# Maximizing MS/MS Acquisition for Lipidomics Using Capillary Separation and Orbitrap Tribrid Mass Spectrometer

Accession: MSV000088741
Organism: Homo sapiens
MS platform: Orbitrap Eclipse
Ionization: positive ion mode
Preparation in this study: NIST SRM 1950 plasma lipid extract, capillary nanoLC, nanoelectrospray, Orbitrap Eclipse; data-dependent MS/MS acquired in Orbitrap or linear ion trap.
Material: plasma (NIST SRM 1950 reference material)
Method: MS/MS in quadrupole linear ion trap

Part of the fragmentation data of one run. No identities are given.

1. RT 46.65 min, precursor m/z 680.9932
mass & Relative intensity \\
225.119 & 25 \\
387.718 & 30 \\
389.029 & 32 \\
402.770 & 35 \\
403.674 & 34 \\
404.391 & 22 \\
430.874 & 61 \\
472.855 & 47 \\
473.314 & 25 \\
487.851 & 28 \\
514.902 & 91 \\
529.455 & 24 \\
529.992 & 44 \\
556.946 & 100 \\

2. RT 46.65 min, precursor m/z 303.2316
mass & Relative intensity \\
57.022 & 70 \\
71.014 & 74 \\
81.084 & 58 \\
95.091 & 66 \\
99.017 & 94 \\
100.025 & 66 \\
102.069 & 100 \\
121.134 & 51 \\
133.029 & 54 \\
135.075 & 46 \\
148.956 & 55 \\
214.034 & 46 \\
257.167 & 77 \\
285.015 & 54 \\

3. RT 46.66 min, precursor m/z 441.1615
mass & Relative intensity \\
99.000 & 100 \\
159.049 & 4 \\
181.079 & 6 \\
352.049 & 42 \\
356.964 & 9 \\
370.803 & 12 \\
381.312 & 5 \\
398.841 & 4 \\

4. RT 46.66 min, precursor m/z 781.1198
mass & Relative intensity \\
85.986 & 16 \\
88.068 & 100 \\
146.936 & 16 \\
184.109 & 56 \\
467.760 & 33 \\
510.006 & 16 \\
524.770 & 28 \\
551.912 & 63 \\
557.007 & 17 \\
576.685 & 16 \\
584.118 & 41 \\
598.488 & 51 \\
722.360 & 22 \\
722.849 & 20 \\

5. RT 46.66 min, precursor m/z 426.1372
mass & Relative intensity \\
87.978 & 7 \\
101.019 & 17 \\
102.125 & 7 \\
228.872 & 34 \\
229.185 & 33 \\
247.047 & 4 \\
270.997 & 35 \\
348.836 & 11 \\
349.180 & 8 \\
355.769 & 100 \\
383.930 & 13 \\

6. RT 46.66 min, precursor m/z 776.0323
mass & Relative intensity \\
88.102 & 62 \\
102.061 & 41 \\
429.719 & 68 \\
470.885 & 48 \\
471.890 & 71 \\
513.783 & 58 \\
524.817 & 38 \\
544.829 & 54 \\
545.898 & 94 \\
550.037 & 35 \\
581.992 & 100 \\
594.887 & 42 \\
608.972 & 60 \\
719.055 & 92 \\

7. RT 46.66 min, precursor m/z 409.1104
mass & Relative intensity \\
56.981 & 6 \\
229.072 & 100 \\
230.990 & 7 \\
271.046 & 71 \\

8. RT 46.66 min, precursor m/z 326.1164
mass & Relative intensity \\
56.953 & 8 \\
58.980 & 37 \\
71.101 & 7 \\
85.114 & 6 \\
88.114 & 15 \\
117.084 & 6 \\
121.070 & 12 \\
183.065 & 9 \\
242.057 & 100 \\
252.868 & 6 \\
266.160 & 5 \\
284.015 & 8 \\
326.118 & 28 \\

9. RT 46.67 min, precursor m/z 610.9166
mass & Relative intensity \\
148.905 & 13 \\
221.088 & 17 \\
239.043 & 30 \\
240.099 & 15 \\
284.957 & 19 \\
285.934 & 23 \\
298.923 & 30 \\
300.114 & 16 \\
355.036 & 80 \\
355.425 & 13 \\
356.051 & 100 \\
384.738 & 22 \\
426.701 & 21 \\
510.947 & 20 \\

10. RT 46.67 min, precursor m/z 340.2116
mass & Relative intensity \\
57.047 & 100 \\
58.956 & 23 \\
70.972 & 26 \\
83.067 & 27 \\
100.078 & 35 \\
123.149 & 24 \\
165.038 & 23 \\
182.100 & 24 \\
192.969 & 22 \\
210.049 & 21 \\
221.102 & 22 \\
227.210 & 52 \\
249.172 & 34 \\
267.148 & 34 \\

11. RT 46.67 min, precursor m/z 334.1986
mass & Relative intensity \\
57.006 & 23 \\
85.075 & 37 \\
95.034 & 23 \\
102.056 & 38 \\
121.089 & 45 \\
123.066 & 39 \\
143.033 & 17 \\
148.873 & 100 \\
187.083 & 13 \\
197.038 & 13 \\
202.185 & 15 \\
240.852 & 27 \\
274.921 & 22 \\
299.209 & 14 \\

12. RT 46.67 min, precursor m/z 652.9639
mass & Relative intensity \\
382.857 & 14 \\
387.753 & 20 \\
401.873 & 13 \\
403.148 & 16 \\
471.789 & 48 \\
503.558 & 12 \\
513.781 & 43 \\
514.247 & 16 \\
528.926 & 56 \\
529.974 & 12 \\
531.922 & 25 \\
553.959 & 15 \\
556.033 & 100 \\
587.989 & 21 \\

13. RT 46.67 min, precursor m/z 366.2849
mass & Relative intensity \\
56.962 & 67 \\
58.970 & 48 \\
71.068 & 17 \\
88.054 & 100 \\
95.014 & 23 \\
96.941 & 15 \\
99.027 & 22 \\
101.130 & 64 \\
102.006 & 19 \\
115.019 & 23 \\
177.109 & 17 \\
271.188 & 15 \\
349.244 & 16 \\
349.674 & 16 \\

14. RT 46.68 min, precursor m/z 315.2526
mass & Relative intensity \\
54.962 & 52 \\
56.972 & 39 \\
68.995 & 18 \\
71.082 & 33 \\
81.092 & 40 \\
82.012 & 20 \\
91.050 & 58 \\
92.066 & 39 \\
97.028 & 22 \\
139.109 & 100 \\
149.023 & 55 \\
150.883 & 21 \\
203.107 & 95 \\
226.059 & 76 \\

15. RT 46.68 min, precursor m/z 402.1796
mass & Relative intensity \\
72.936 & 10 \\
99.013 & 100 \\
100.025 & 38 \\
148.987 & 10 \\
171.127 & 12 \\
221.047 & 16 \\
222.066 & 25 \\
225.168 & 30 \\
226.106 & 39 \\
239.145 & 24 \\
240.039 & 12 \\
295.992 & 30 \\
299.124 & 9 \\
314.233 & 11 \\

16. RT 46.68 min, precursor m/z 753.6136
mass & Relative intensity \\
184.090 & 100 \\
185.095 & 30 \\
186.069 & 7 \\
570.622 & 7 \\

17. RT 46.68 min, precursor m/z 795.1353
mass & Relative intensity \\
102.114 & 100 \\
103.112 & 8 \\
184.016 & 16 \\
467.846 & 6 \\
483.011 & 4 \\
509.825 & 5 \\
523.616 & 6 \\
524.778 & 9 \\
551.725 & 6 \\
552.174 & 13 \\
583.785 & 14 \\
591.672 & 4 \\

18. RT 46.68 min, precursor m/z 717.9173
mass & Relative intensity \\
386.728 & 51 \\
400.852 & 27 \\
401.758 & 31 \\
428.862 & 93 \\
443.715 & 27 \\
470.712 & 31 \\
484.855 & 31 \\
495.934 & 44 \\
512.930 & 100 \\
516.826 & 28 \\
523.815 & 73 \\
544.873 & 32 \\
580.989 & 64 \\
607.959 & 43 \\

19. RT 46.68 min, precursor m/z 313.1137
mass & Relative intensity \\
91.057 & 100 \\
99.091 & 12 \\
148.914 & 46 \\

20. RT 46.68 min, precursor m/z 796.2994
mass & Relative intensity \\
102.093 & 100 \\
184.151 & 67 \\
510.565 & 6 \\
525.987 & 5 \\
552.973 & 17 \\
584.924 & 9 \\

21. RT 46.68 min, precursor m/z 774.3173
mass & Relative intensity \\
184.020 & 19 \\
315.349 & 39 \\
316.347 & 40 \\
356.670 & 31 \\
384.814 & 59 \\
426.846 & 52 \\
468.928 & 74 \\
483.849 & 33 \\
510.951 & 100 \\
514.876 & 60 \\
542.935 & 71 \\
578.916 & 49 \\
606.002 & 47 \\
715.995 & 64 \\

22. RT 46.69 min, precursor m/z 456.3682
mass & Relative intensity \\
56.910 & 5 \\
74.102 & 25 \\
85.035 & 7 \\
88.117 & 15 \\
102.066 & 100 \\
355.658 & 4 \\
356.432 & 4 \\
372.753 & 4 \\
386.758 & 7 \\
400.487 & 6 \\
438.315 & 4 \\

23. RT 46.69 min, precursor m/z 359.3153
mass & Relative intensity \\
54.945 & 6 \\
57.057 & 6 \\
81.098 & 6 \\
96.895 & 5 \\
99.030 & 100 \\
100.074 & 46 \\
109.144 & 5 \\
226.123 & 5 \\
270.019 & 20 \\
341.320 & 5 \\

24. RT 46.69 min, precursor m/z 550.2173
mass & Relative intensity \\
221.973 & 4 \\
225.955 & 4 \\
239.063 & 4 \\
240.130 & 6 \\
241.007 & 5 \\
356.767 & 36 \\
383.798 & 6 \\
384.740 & 100 \\
426.778 & 63 \\
468.853 & 43 \\
510.924 & 16 \\

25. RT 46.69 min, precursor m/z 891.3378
mass & Relative intensity \\
199.174 & 9 \\
231.137 & 9 \\
273.137 & 12 \\
305.950 & 9 \\
314.237 & 100 \\
382.460 & 14 \\
424.712 & 9 \\
510.897 & 17 \\
580.251 & 17 \\
633.108 & 9 \\
667.981 & 14 \\
747.454 & 18 \\
806.519 & 26 \\
874.339 & 25 \\

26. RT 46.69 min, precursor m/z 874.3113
mass & Relative intensity \\
80.937 & 5 \\
95.129 & 4 \\
109.085 & 6 \\
265.261 & 4 \\
314.275 & 100 \\
497.811 & 5 \\
546.361 & 4 \\
575.296 & 14 \\
575.693 & 38 \\
577.572 & 25 \\
578.091 & 5 \\
601.550 & 37 \\

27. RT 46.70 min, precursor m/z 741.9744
mass & Relative intensity \\
184.144 & 11 \\
425.668 & 16 \\
452.804 & 28 \\
467.710 & 18 \\
468.129 & 21 \\
494.893 & 45 \\
509.445 & 13 \\
509.957 & 64 \\
523.857 & 11 \\
536.962 & 100 \\
576.703 & 14 \\
618.559 & 12 \\
618.943 & 75 \\
624.887 & 10 \\

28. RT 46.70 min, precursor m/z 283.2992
mass & Relative intensity \\
54.947 & 10 \\
88.103 & 35 \\
142.063 & 100 \\

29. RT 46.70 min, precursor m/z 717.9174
mass & Relative intensity \\
183.990 & 100 \\
372.877 & 24 \\
384.804 & 25 \\
401.782 & 38 \\
427.782 & 39 \\
468.974 & 46 \\
511.894 & 27 \\
513.958 & 77 \\
524.913 & 61 \\
539.668 & 39 \\
552.857 & 39 \\
582.066 & 33 \\
608.904 & 32 \\
658.879 & 43 \\

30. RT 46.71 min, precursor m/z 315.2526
mass & Relative intensity \\
54.919 & 71 \\
56.969 & 100 \\
71.028 & 64 \\
81.029 & 66 \\
83.017 & 54 \\
85.047 & 47 \\
91.006 & 41 \\
99.005 & 38 \\
102.098 & 68 \\
121.069 & 68 \\
122.137 & 55 \\
139.074 & 40 \\
140.037 & 73 \\
203.152 & 59 \\

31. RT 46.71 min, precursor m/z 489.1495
mass & Relative intensity \\
68.879 & 17 \\
73.015 & 30 \\
73.927 & 50 \\
89.081 & 22 \\
105.023 & 93 \\
123.022 & 100 \\
129.113 & 28 \\
328.216 & 40 \\
400.982 & 63 \\
411.166 & 71 \\
418.922 & 60 \\
419.267 & 30 \\
429.197 & 28 \\
447.460 & 24 \\

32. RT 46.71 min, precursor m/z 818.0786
mass & Relative intensity \\
184.099 & 100 \\
186.105 & 27 \\
307.094 & 24 \\
314.745 & 23 \\
384.726 & 31 \\
468.958 & 25 \\
483.766 & 22 \\
510.611 & 39 \\
525.884 & 58 \\
526.809 & 27 \\
528.869 & 22 \\
541.266 & 27 \\
553.092 & 82 \\
584.936 & 29 \\

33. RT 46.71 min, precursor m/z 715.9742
mass & Relative intensity \\
386.694 & 100 \\
402.677 & 31 \\
428.811 & 77 \\
443.747 & 26 \\
470.995 & 30 \\
485.748 & 56 \\
495.807 & 34 \\
512.847 & 72 \\
516.934 & 48 \\
524.078 & 48 \\
544.831 & 46 \\
565.913 & 32 \\
580.874 & 55 \\
607.908 & 46 \\

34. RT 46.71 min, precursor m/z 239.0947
mass & Relative intensity \\
56.917 & 38 \\
72.959 & 36 \\
73.917 & 18 \\
82.942 & 14 \\
89.111 & 17 \\
90.968 & 28 \\
96.941 & 25 \\
103.019 & 40 \\
149.160 & 20 \\
158.033 & 19 \\
184.124 & 17 \\
198.087 & 24 \\
212.008 & 16 \\
222.098 & 100 \\

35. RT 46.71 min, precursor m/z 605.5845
mass & Relative intensity \\
69.066 & 36 \\
81.047 & 20 \\
82.992 & 24 \\
85.083 & 18 \\
95.105 & 25 \\
101.999 & 21 \\
111.065 & 33 \\
234.046 & 19 \\
265.151 & 31 \\
299.304 & 44 \\
313.220 & 17 \\
346.355 & 60 \\
347.319 & 92 \\
571.604 & 100 \\

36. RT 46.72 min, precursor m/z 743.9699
mass & Relative intensity \\
184.180 & 14 \\
412.873 & 45 \\
427.486 & 17 \\
427.899 & 22 \\
454.747 & 70 \\
469.693 & 34 \\
483.827 & 14 \\
496.650 & 26 \\
497.027 & 37 \\
511.884 & 83 \\
525.719 & 17 \\
538.858 & 100 \\
578.990 & 15 \\
620.889 & 92 \\

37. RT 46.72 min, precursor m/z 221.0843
mass & Relative intensity \\
56.981 & 5 \\
72.967 & 21 \\
75.073 & 9 \\
91.036 & 24 \\
93.058 & 10 \\
121.090 & 5 \\
148.968 & 100 \\
177.034 & 7 \\
209.020 & 9 \\

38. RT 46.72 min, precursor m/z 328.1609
mass & Relative intensity \\
56.986 & 9 \\
73.009 & 7 \\
90.945 & 4 \\
98.957 & 21 \\
102.056 & 6 \\
111.070 & 5 \\
221.051 & 83 \\
225.067 & 28 \\
226.990 & 5 \\
234.119 & 5 \\
239.061 & 100 \\
311.246 & 7 \\

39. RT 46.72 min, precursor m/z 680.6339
mass & Relative intensity \\
291.074 & 16 \\
312.156 & 27 \\
487.550 & 14 \\
495.092 & 41 \\
495.426 & 63 \\
512.216 & 14 \\
514.720 & 22 \\
515.085 & 14 \\
551.350 & 87 \\
551.662 & 33 \\
556.912 & 22 \\
607.386 & 100 \\
662.647 & 80 \\
663.395 & 98 \\

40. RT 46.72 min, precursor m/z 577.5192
mass & Relative intensity \\
66.943 & 27 \\
69.040 & 44 \\
71.050 & 45 \\
81.052 & 67 \\
83.008 & 62 \\
85.080 & 32 \\
95.081 & 100 \\
97.046 & 44 \\
109.048 & 58 \\
121.125 & 21 \\
123.070 & 34 \\
135.043 & 31 \\
149.086 & 21 \\
239.166 & 39 \\

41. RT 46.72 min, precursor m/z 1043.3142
mass & Relative intensity \\
384.941 & 21 \\
385.319 & 16 \\
399.949 & 13 \\
400.889 & 17 \\
426.822 & 37 \\
441.799 & 33 \\
468.809 & 41 \\
483.922 & 12 \\
510.975 & 31 \\
525.935 & 35 \\
552.082 & 13 \\
552.942 & 100 \\
584.899 & 49 \\
698.910 & 17 \\

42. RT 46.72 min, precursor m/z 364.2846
mass & Relative intensity \\
57.019 & 17 \\
88.120 & 100 \\
102.136 & 18 \\
103.011 & 9 \\
148.962 & 73 \\
149.977 & 62 \\
214.133 & 4 \\
318.080 & 5 \\

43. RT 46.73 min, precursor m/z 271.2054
mass & Relative intensity \\
54.949 & 34 \\
56.972 & 59 \\
71.043 & 27 \\
81.028 & 42 \\
83.113 & 27 \\
87.953 & 60 \\
95.034 & 32 \\
109.079 & 37 \\
123.097 & 22 \\
129.998 & 50 \\
141.993 & 100 \\
169.159 & 23 \\
228.984 & 45 \\
253.180 & 23 \\

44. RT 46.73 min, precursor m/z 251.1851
mass & Relative intensity \\
56.946 & 55 \\
58.984 & 100 \\
59.991 & 32 \\
95.085 & 13 \\
95.976 & 16 \\
98.954 & 26 \\
149.977 & 39 \\
163.953 & 15 \\
195.799 & 19 \\
196.144 & 26 \\
207.041 & 13 \\
224.043 & 26 \\
234.215 & 43 \\
235.047 & 45 \\

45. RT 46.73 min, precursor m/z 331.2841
mass & Relative intensity \\
54.966 & 12 \\
56.955 & 29 \\
71.047 & 18 \\
73.018 & 11 \\
81.078 & 12 \\
83.041 & 11 \\
85.003 & 13 \\
91.067 & 24 \\
95.119 & 12 \\
98.961 & 100 \\
108.081 & 15 \\
148.933 & 14 \\
271.068 & 16 \\
313.147 & 15 \\

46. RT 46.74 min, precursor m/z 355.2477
mass & Relative intensity \\
56.994 & 20 \\
72.886 & 67 \\
123.145 & 4 \\
148.942 & 5 \\
165.011 & 6 \\
189.111 & 5 \\
221.120 & 6 \\
231.102 & 4 \\
249.159 & 21 \\
267.182 & 19 \\
268.738 & 5 \\
269.130 & 13 \\
277.082 & 7 \\
284.946 & 100 \\

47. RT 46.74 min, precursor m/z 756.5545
mass & Relative intensity \\
86.111 & 5 \\
184.096 & 100 \\
185.096 & 11 \\
186.036 & 4 \\

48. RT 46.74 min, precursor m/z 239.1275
mass & Relative intensity \\
44.919 & 75 \\
54.920 & 16 \\
56.990 & 51 \\
69.043 & 20 \\
73.022 & 61 \\
81.025 & 19 \\
89.050 & 44 \\
91.025 & 61 \\
95.089 & 24 \\
105.035 & 56 \\
109.083 & 23 \\
123.064 & 22 \\
197.078 & 16 \\
221.111 & 100 \\

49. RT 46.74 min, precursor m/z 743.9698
mass & Relative intensity \\
88.060 & 18 \\
183.951 & 18 \\
286.347 & 100 \\
414.711 & 16 \\
429.502 & 28 \\
456.787 & 23 \\
471.705 & 22 \\
498.884 & 19 \\
513.705 & 43 \\
514.104 & 19 \\
527.908 & 12 \\
540.816 & 42 \\
541.237 & 16 \\
622.845 & 53 \\

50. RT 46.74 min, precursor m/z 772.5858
mass & Relative intensity \\
167.087 & 5 \\
184.104 & 100 \\
220.982 & 10 \\
224.961 & 6 \\
239.079 & 11 \\
295.045 & 5 \\
368.997 & 6 \\

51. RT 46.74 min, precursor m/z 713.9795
mass & Relative intensity \\
354.790 & 25 \\
382.745 & 98 \\
397.952 & 19 \\
424.799 & 89 \\
439.953 & 22 \\
466.835 & 75 \\
493.755 & 28 \\
508.914 & 100 \\
512.985 & 55 \\
540.960 & 43 \\
562.773 & 20 \\
576.972 & 53 \\
590.040 & 28 \\
603.985 & 40 \\

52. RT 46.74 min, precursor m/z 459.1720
mass & Relative intensity \\
72.950 & 21 \\
88.066 & 23 \\
149.002 & 67 \\
149.942 & 25 \\
158.996 & 54 \\
167.058 & 78 \\
221.064 & 42 \\
221.994 & 43 \\
225.026 & 100 \\
225.986 & 68 \\
239.118 & 79 \\
240.008 & 46 \\
300.014 & 64 \\
383.282 & 84 \\

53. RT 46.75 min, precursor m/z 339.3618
mass & Relative intensity \\
56.999 & 100 \\
69.023 & 94 \\
71.101 & 61 \\
80.966 & 45 \\
83.026 & 74 \\
85.104 & 46 \\
95.134 & 41 \\
97.075 & 68 \\
98.038 & 31 \\
109.078 & 31 \\
111.052 & 48 \\
135.033 & 36 \\
283.148 & 43 \\
304.340 & 58 \\

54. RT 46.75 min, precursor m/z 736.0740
mass & Relative intensity \\
74.096 & 31 \\
88.049 & 12 \\
102.078 & 100 \\
285.177 & 11 \\
383.701 & 10 \\
399.049 & 12 \\
440.940 & 10 \\
467.850 & 19 \\
509.965 & 19 \\
511.942 & 11 \\
513.277 & 11 \\
523.797 & 13 \\
551.999 & 27 \\
565.791 & 10 \\

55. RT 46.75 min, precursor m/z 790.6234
mass & Relative intensity \\
142.001 & 6 \\
184.107 & 100 \\
185.039 & 25 \\
186.002 & 11 \\
731.489 & 7 \\

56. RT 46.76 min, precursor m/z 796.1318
mass & Relative intensity \\
102.101 & 100 \\
184.025 & 20 \\
511.016 & 5 \\
553.047 & 16 \\
585.007 & 8 \\

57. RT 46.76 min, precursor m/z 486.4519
mass & Relative intensity \\
59.965 & 100 \\
74.039 & 7 \\
203.136 & 5 \\
214.947 & 5 \\
285.003 & 6 \\
324.918 & 4 \\
357.951 & 5 \\
358.386 & 4 \\
358.719 & 7 \\
359.073 & 4 \\
402.698 & 12 \\
468.179 & 5 \\

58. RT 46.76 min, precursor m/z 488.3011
mass & Relative intensity \\
74.009 & 100 \\
88.085 & 20 \\
119.063 & 51 \\
123.142 & 11 \\
125.019 & 8 \\
127.115 & 13 \\
135.000 & 11 \\
281.162 & 8 \\
299.051 & 10 \\
327.208 & 52 \\
405.856 & 11 \\
428.235 & 15 \\
445.671 & 13 \\
488.304 & 59 \\

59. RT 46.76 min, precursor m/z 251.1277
mass & Relative intensity \\
56.949 & 13 \\
58.967 & 100 \\
68.955 & 4 \\
95.092 & 14 \\
98.947 & 21 \\
117.053 & 5 \\
119.988 & 8 \\
135.062 & 5 \\
148.964 & 26 \\
153.105 & 7 \\
175.080 & 4 \\
191.148 & 5 \\
205.007 & 5 \\
233.061 & 11 \\

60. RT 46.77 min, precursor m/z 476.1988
mass & Relative intensity \\
88.071 & 100 \\
123.034 & 30 \\
142.051 & 94 \\
168.089 & 27 \\
221.208 & 37 \\
222.110 & 40 \\
228.071 & 29 \\
239.073 & 41 \\
240.122 & 33 \\
240.992 & 39 \\
285.262 & 27 \\
298.073 & 30 \\
300.901 & 48 \\
372.063 & 57 \\

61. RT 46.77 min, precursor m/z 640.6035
mass & Relative intensity \\
68.958 & 21 \\
161.176 & 18 \\
264.121 & 11 \\
311.306 & 48 \\
340.189 & 26 \\
341.266 & 19 \\
369.180 & 100 \\
369.705 & 15 \\
404.695 & 11 \\
485.158 & 10 \\
500.792 & 17 \\
516.886 & 16 \\
605.669 & 40 \\
608.267 & 17 \\

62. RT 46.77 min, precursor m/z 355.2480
mass & Relative intensity \\
71.055 & 8 \\
72.997 & 52 \\
74.013 & 17 \\
81.062 & 8 \\
91.102 & 70 \\
92.087 & 10 \\
102.005 & 15 \\
161.075 & 7 \\
249.152 & 18 \\
250.100 & 18 \\
268.867 & 9 \\
269.891 & 8 \\
284.956 & 29 \\
286.070 & 100 \\

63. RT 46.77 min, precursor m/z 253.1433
mass & Relative intensity \\
56.949 & 78 \\
69.001 & 27 \\
81.024 & 32 \\
83.064 & 25 \\
95.120 & 45 \\
96.993 & 35 \\
99.009 & 100 \\
107.059 & 25 \\
109.103 & 46 \\
123.079 & 33 \\
141.053 & 87 \\
179.086 & 59 \\
197.112 & 96 \\
225.174 & 29 \\

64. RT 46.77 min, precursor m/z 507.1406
mass & Relative intensity \\
122.989 & 49 \\
124.033 & 22 \\
211.929 & 10 \\
375.801 & 9 \\
381.419 & 15 \\
381.916 & 100 \\
397.033 & 9 \\
412.179 & 8 \\
423.669 & 20 \\
424.012 & 13 \\
427.653 & 9 \\
465.759 & 13 \\
490.356 & 10 \\
491.430 & 9 \\

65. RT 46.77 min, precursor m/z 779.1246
mass & Relative intensity \\
88.081 & 66 \\
102.080 & 32 \\
359.683 & 31 \\
387.726 & 47 \\
486.078 & 33 \\
513.680 & 32 \\
514.032 & 48 \\
516.565 & 33 \\
544.967 & 44 \\
545.858 & 37 \\
554.775 & 43 \\
581.915 & 100 \\
608.895 & 55 \\
718.916 & 93 \\

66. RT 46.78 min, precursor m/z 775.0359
mass & Relative intensity \\
314.304 & 100 \\
355.953 & 16 \\
399.859 & 20 \\
424.936 & 19 \\
425.748 & 38 \\
467.931 & 46 \\
482.971 & 32 \\
509.822 & 66 \\
513.859 & 62 \\
541.860 & 56 \\
564.027 & 17 \\
577.875 & 54 \\
605.012 & 27 \\
715.056 & 49 \\

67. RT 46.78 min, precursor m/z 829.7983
mass & Relative intensity \\
95.087 & 4 \\
184.049 & 17 \\
225.193 & 7 \\
523.410 & 42 \\
570.667 & 100 \\

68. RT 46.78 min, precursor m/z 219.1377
mass & Relative intensity \\
54.894 & 10 \\
55.999 & 7 \\
83.031 & 10 \\
84.000 & 8 \\
100.021 & 100 \\
101.020 & 11 \\
111.053 & 26 \\
111.939 & 13 \\
129.005 & 10 \\
134.166 & 6 \\
154.916 & 13 \\
155.979 & 42 \\
172.994 & 6 \\
174.085 & 16 \\

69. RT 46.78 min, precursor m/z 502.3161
mass & Relative intensity \\
74.078 & 17 \\
88.108 & 100 \\
102.078 & 6 \\
308.246 & 5 \\
484.345 & 4 \\

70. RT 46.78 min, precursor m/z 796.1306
mass & Relative intensity \\
102.142 & 100 \\
103.004 & 13 \\
121.126 & 5 \\
184.011 & 15 \\
364.138 & 7 \\
428.197 & 5 \\
443.956 & 4 \\
499.724 & 4 \\
528.004 & 8 \\
554.841 & 15 \\
555.172 & 9 \\
587.014 & 14 \\
590.995 & 7 \\
636.250 & 6 \\

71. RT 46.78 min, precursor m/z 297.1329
mass & Relative intensity \\
54.979 & 31 \\
56.992 & 27 \\
69.005 & 19 \\
73.049 & 20 \\
80.989 & 24 \\
83.078 & 9 \\
90.991 & 26 \\
96.987 & 13 \\
139.112 & 11 \\
224.971 & 33 \\
225.988 & 22 \\
226.985 & 100 \\
229.074 & 17 \\
281.156 & 11 \\

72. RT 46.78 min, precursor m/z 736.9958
mass & Relative intensity \\
74.011 & 24 \\
102.100 & 77 \\
356.781 & 27 \\
384.717 & 67 \\
398.916 & 18 \\
426.912 & 20 \\
441.691 & 20 \\
483.846 & 28 \\
510.905 & 85 \\
525.910 & 25 \\
552.985 & 100 \\
616.778 & 28 \\
619.837 & 70 \\
658.939 & 88 \\

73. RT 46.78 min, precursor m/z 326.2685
mass & Relative intensity \\
56.953 & 11 \\
58.982 & 26 \\
69.059 & 5 \\
70.936 & 7 \\
85.001 & 9 \\
88.077 & 10 \\
89.102 & 7 \\
97.058 & 4 \\
117.059 & 7 \\
121.086 & 9 \\
165.028 & 6 \\
175.072 & 5 \\
183.097 & 8 \\
241.954 & 100 \\

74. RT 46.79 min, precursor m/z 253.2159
mass & Relative intensity \\
56.941 & 63 \\
68.999 & 35 \\
71.083 & 21 \\
81.059 & 41 \\
95.069 & 60 \\
97.099 & 40 \\
109.048 & 29 \\
123.016 & 22 \\
141.097 & 65 \\
151.006 & 22 \\
179.100 & 41 \\
197.053 & 100 \\
228.996 & 43 \\
235.229 & 21 \\

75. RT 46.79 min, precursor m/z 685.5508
mass & Relative intensity \\
91.041 & 14 \\
149.025 & 8 \\
167.017 & 13 \\
224.920 & 6 \\
239.164 & 10 \\
355.177 & 11 \\
356.031 & 13 \\
359.005 & 35 \\
360.003 & 36 \\
374.111 & 6 \\
428.874 & 6 \\
429.989 & 10 \\
570.642 & 100 \\
598.500 & 5 \\

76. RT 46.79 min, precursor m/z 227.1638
mass & Relative intensity \\
54.999 & 100 \\
73.017 & 20 \\
83.119 & 47 \\
100.098 & 5 \\

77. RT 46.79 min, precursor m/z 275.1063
mass & Relative intensity \\
56.917 & 23 \\
95.121 & 17 \\
104.974 & 100 \\
120.952 & 11 \\
123.057 & 12 \\
135.107 & 18 \\
145.069 & 10 \\
149.111 & 21 \\
151.074 & 10 \\
163.118 & 9 \\
173.019 & 10 \\
177.080 & 12 \\
197.013 & 53 \\
201.181 & 15 \\

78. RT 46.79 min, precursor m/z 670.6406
mass & Relative intensity \\
102.097 & 30 \\
162.206 & 23 \\
243.207 & 22 \\
260.141 & 20 \\
369.330 & 51 \\
370.360 & 32 \\
371.369 & 100 \\
395.812 & 30 \\
425.333 & 32 \\
439.311 & 22 \\
442.323 & 28 \\
518.849 & 25 \\
635.325 & 28 \\
652.511 & 27 \\

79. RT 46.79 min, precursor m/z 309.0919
mass & Relative intensity \\
56.999 & 14 \\
58.970 & 100 \\
95.128 & 5 \\
117.060 & 7 \\
123.044 & 32 \\

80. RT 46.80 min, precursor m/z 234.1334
mass & Relative intensity \\
54.932 & 10 \\
56.995 & 6 \\
71.017 & 5 \\
83.058 & 14 \\
93.083 & 7 \\
110.965 & 41 \\
129.059 & 7 \\
155.027 & 57 \\
173.003 & 81 \\
177.979 & 5 \\
205.975 & 7 \\
206.893 & 5 \\
217.078 & 100 \\
234.135 & 71 \\

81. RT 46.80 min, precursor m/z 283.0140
mass & Relative intensity \\
54.940 & 10 \\
88.009 & 36 \\
142.122 & 100 \\

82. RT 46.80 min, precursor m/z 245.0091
mass & Relative intensity \\
55.992 & 31 \\
56.974 & 24 \\
83.077 & 58 \\
84.116 & 30 \\
95.067 & 26 \\
98.968 & 100 \\
118.960 & 43 \\
121.089 & 33 \\
133.013 & 30 \\
145.037 & 42 \\
160.855 & 33 \\
162.930 & 52 \\
175.109 & 25 \\
217.027 & 31 \\

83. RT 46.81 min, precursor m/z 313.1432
mass & Relative intensity \\
54.936 & 50 \\
56.945 & 46 \\
71.003 & 25 \\
81.015 & 35 \\
91.064 & 47 \\
92.082 & 29 \\
93.021 & 17 \\
97.057 & 26 \\
139.087 & 100 \\
149.071 & 51 \\
149.886 & 16 \\
185.128 & 24 \\
203.074 & 93 \\
226.069 & 41 \\

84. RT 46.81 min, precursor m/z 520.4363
mass & Relative intensity \\
85.089 & 6 \\
89.119 & 5 \\
102.045 & 100 \\
104.076 & 49 \\
149.014 & 8 \\
159.034 & 6 \\
184.037 & 68 \\
223.152 & 4 \\
264.240 & 7 \\
381.161 & 4 \\
502.151 & 4 \\
502.554 & 5 \\

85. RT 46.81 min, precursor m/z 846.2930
mass & Relative intensity \\
73.058 & 22 \\
91.035 & 30 \\
148.961 & 36 \\
166.968 & 25 \\
221.016 & 21 \\
225.016 & 78 \\
239.054 & 100 \\
286.286 & 63 \\
295.191 & 38 \\
299.092 & 64 \\
357.050 & 21 \\
369.028 & 23 \\
575.510 & 56 \\
601.451 & 28 \\

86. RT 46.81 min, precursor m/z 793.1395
mass & Relative intensity \\
102.092 & 100 \\
120.946 & 13 \\
184.067 & 14 \\
313.137 & 12 \\
315.355 & 11 \\
330.934 & 11 \\
440.765 & 18 \\
495.742 & 14 \\
581.852 & 20 \\
624.320 & 11 \\
642.147 & 27 \\
687.551 & 11 \\
774.885 & 15 \\
776.449 & 13 \\

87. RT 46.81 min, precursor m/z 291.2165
mass & Relative intensity \\
56.981 & 32 \\
58.971 & 19 \\
68.937 & 16 \\
95.098 & 29 \\
105.038 & 21 \\
121.020 & 100 \\
123.101 & 20 \\
135.082 & 14 \\
177.059 & 15 \\
179.155 & 12 \\
196.849 & 33 \\
217.277 & 14 \\
221.080 & 12 \\
273.196 & 14 \\

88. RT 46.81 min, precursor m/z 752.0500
mass & Relative intensity \\
88.062 & 100 \\
89.112 & 21 \\
102.139 & 77 \\
115.083 & 15 \\
184.179 & 16 \\
361.304 & 14 \\
400.697 & 24 \\
508.664 & 16 \\
509.972 & 31 \\
551.925 & 26 \\
553.137 & 14 \\
583.769 & 14 \\
632.116 & 15 \\
632.651 & 29 \\

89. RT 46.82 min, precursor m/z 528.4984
mass & Relative intensity \\
102.128 & 100 \\
104.098 & 30 \\
184.057 & 44 \\
511.432 & 5 \\

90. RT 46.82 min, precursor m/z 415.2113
mass & Relative intensity \\
73.042 & 6 \\
73.978 & 10 \\
88.103 & 6 \\
90.924 & 9 \\
99.027 & 5 \\
101.127 & 6 \\
102.110 & 8 \\
119.116 & 100 \\
120.080 & 63 \\
129.024 & 13 \\
201.976 & 9 \\
345.885 & 14 \\
346.227 & 6 \\
363.360 & 4 \\

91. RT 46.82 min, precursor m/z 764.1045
mass & Relative intensity \\
88.108 & 39 \\
102.122 & 100 \\
103.057 & 5 \\
184.082 & 8 \\
469.762 & 5 \\
496.572 & 6 \\
510.768 & 6 \\
512.035 & 5 \\
539.005 & 6 \\
620.752 & 12 \\
747.262 & 10 \\
